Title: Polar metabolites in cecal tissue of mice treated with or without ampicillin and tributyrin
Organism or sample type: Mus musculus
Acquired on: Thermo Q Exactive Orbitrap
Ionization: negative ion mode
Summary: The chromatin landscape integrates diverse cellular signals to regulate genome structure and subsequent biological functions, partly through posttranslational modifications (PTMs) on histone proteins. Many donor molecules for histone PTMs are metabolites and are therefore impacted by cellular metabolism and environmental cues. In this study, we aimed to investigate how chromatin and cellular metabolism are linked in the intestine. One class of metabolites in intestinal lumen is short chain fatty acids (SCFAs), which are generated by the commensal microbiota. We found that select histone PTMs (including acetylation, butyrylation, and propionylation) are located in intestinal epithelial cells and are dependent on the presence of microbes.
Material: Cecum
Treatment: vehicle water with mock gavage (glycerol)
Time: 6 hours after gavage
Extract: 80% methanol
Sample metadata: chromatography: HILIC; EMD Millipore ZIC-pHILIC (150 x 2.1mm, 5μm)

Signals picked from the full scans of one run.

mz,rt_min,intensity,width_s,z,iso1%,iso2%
95.986,5.36,5.1e4,59,-,-,-
116.026,5.36,5.0e4,13,-,-,-
80.026,5.36,4.7e4,13,-,-,-
115.015,5.36,3.7e4,9,-,-,-
60.962,5.36,3.5e4,42,-,-,-
463.993,5.36,4.4e4,22,-,-,-
72.991,5.39,1.5e5,15,-,-,-
61.008,5.39,1.4e5,9,-,-,-
143.035,5.39,9.5e4,13,-,-,-
152.047,5.39,4.7e4,33,-,-,-
316.135,5.39,4.2e4,22,-,-,-
133.041,5.39,3.9e4,15,-,-,-
99.045,5.39,3.9e4,20,-,-,-
190.074,5.39,3.8e4,13,-,-,-
89.015,5.39,3.7e4,15,-,-,-
774.546,5.40,9.4e4,89,-,-,-
855.596,5.40,7.6e4,80,-,-,-
550.998,5.40,7.0e4,22,-,-,-
463.001,5.40,6.0e4,24,-,-,-
600.050,5.40,5.1e4,28,-,-,-
602.045,5.40,4.8e4,32,1,33,-
60.931,5.42,3.8e4,35,-,-,-
211.084,5.42,3.4e4,55,-,-,-
512.943,5.43,7.6e4,24,1,21,-
566.036,5.43,6.3e4,26,-,-,-
832.992,5.43,5.8e4,19,1,34,29
637.133,5.43,4.6e4,20,-,-,-
827.000,5.43,4.3e4,17,-,-,-
432.981,5.45,2.1e5,24,1,14,42
430.984,5.45,1.7e5,24,1,15,-
121.030,5.45,1.2e5,39,-,-,-
327.218,5.45,1.0e5,13,-,-,-
323.125,5.45,6.6e4,30,-,-,-
262.138,5.45,4.1e4,17,-,-,-
325.202,5.45,4.0e4,15,-,-,-
461.997,5.46,3.5e5,24,-,-,-
593.335,5.46,2.5e5,57,1,42,-
633.140,5.46,1.5e5,22,1,25,-
568.032,5.46,6.9e4,30,-,-,-
114.936,5.48,2.1e5,9,-,-,-
791.023,5.49,2.9e5,17,1,28,-
797.014,5.49,2.1e5,17,1,31,30
828.997,5.49,1.0e5,19,1,32,90
514.940,5.49,6.6e4,26,-,-,-
587.035,5.49,4.2e4,32,-,-,-
496.930,5.49,3.8e4,22,-,-,-
663.161,5.49,3.6e4,22,-,-,-
494.933,5.49,3.5e4,22,-,-,-
131.037,5.51,1.8e5,7,-,-,-
93.010,5.51,8.2e4,6,-,-,-
104.026,5.51,7.1e4,7,-,-,-
143.071,5.51,6.0e4,105,-,-,-
138.031,5.51,4.9e4,28,-,-,-
166.062,5.51,4.8e4,33,-,-,-
133.060,5.51,4.7e4,6,-,-,-
164.083,5.51,3.9e4,15,-,-,-
105.961,5.51,3.5e4,91,-,-,-
540.969,5.52,3.9e5,26,1,20,52
635.136,5.52,1.4e5,24,1,34,-
589.032,5.52,4.4e4,30,-,-,-
261.134,5.54,3.0e5,20,-,-,-
142.958,5.54,1.2e5,32,-,-,-
349.002,5.54,4.8e4,9,-,-,-
538.972,5.55,3.3e5,24,1,16,-
613.033,5.55,2.7e5,20,1,23,101
567.027,5.55,1.3e5,20,-,-,-
617.026,5.55,9.7e4,20,1,23,-
544.963,5.55,5.7e4,22,-,-,-
241.072,5.58,2.7e5,24,2,25,-
569.024,5.58,1.5e5,17,1,28,34
483.152,5.58,1.1e5,24,1,39,10
586.015,5.58,7.9e4,19,-,-,-
584.018,5.58,6.6e4,20,1,37,-
803.297,5.58,5.9e4,22,-,-,-
805.293,5.58,5.2e4,22,1,56,-
773.532,5.58,3.9e4,80,-,-,-
61.008,5.61,1.3e5,7,-,-,-
144.955,5.61,4.1e4,32,-,-,-
160.052,5.61,3.7e4,11,-,-,-
217.018,5.64,2.4e5,26,-,-,-
72.992,5.64,1.6e5,15,-,-,-
188.002,5.64,7.8e4,24,-,-,-
242.176,5.64,5.7e4,31,-,-,-
404.310,5.64,3.7e4,44,-,-,-
753.564,5.64,3.5e4,65,-,-,-
61.009,5.67,1.1e5,7,-,-,-
146.072,5.67,8.4e4,11,-,-,-
93.010,5.67,7.7e4,11,-,-,-
348.103,5.67,4.4e4,15,-,-,-
315.109,5.67,4.3e4,20,-,-,-
202.073,5.67,3.3e4,7,-,-,-
622.309,5.67,4.5e4,26,-,-,-
68.014,5.70,3.9e5,19,-,-,-
66.010,5.70,2.8e5,7,-,-,-
133.052,5.70,2.6e5,9,-,-,-
136.052,5.70,1.7e5,7,-,-,-
186.079,5.70,1.2e5,11,-,-,-
90.010,5.70,9.8e4,9,-,-,-
107.038,5.70,7.9e4,7,-,-,-
198.079,5.70,6.8e4,9,-,-,-
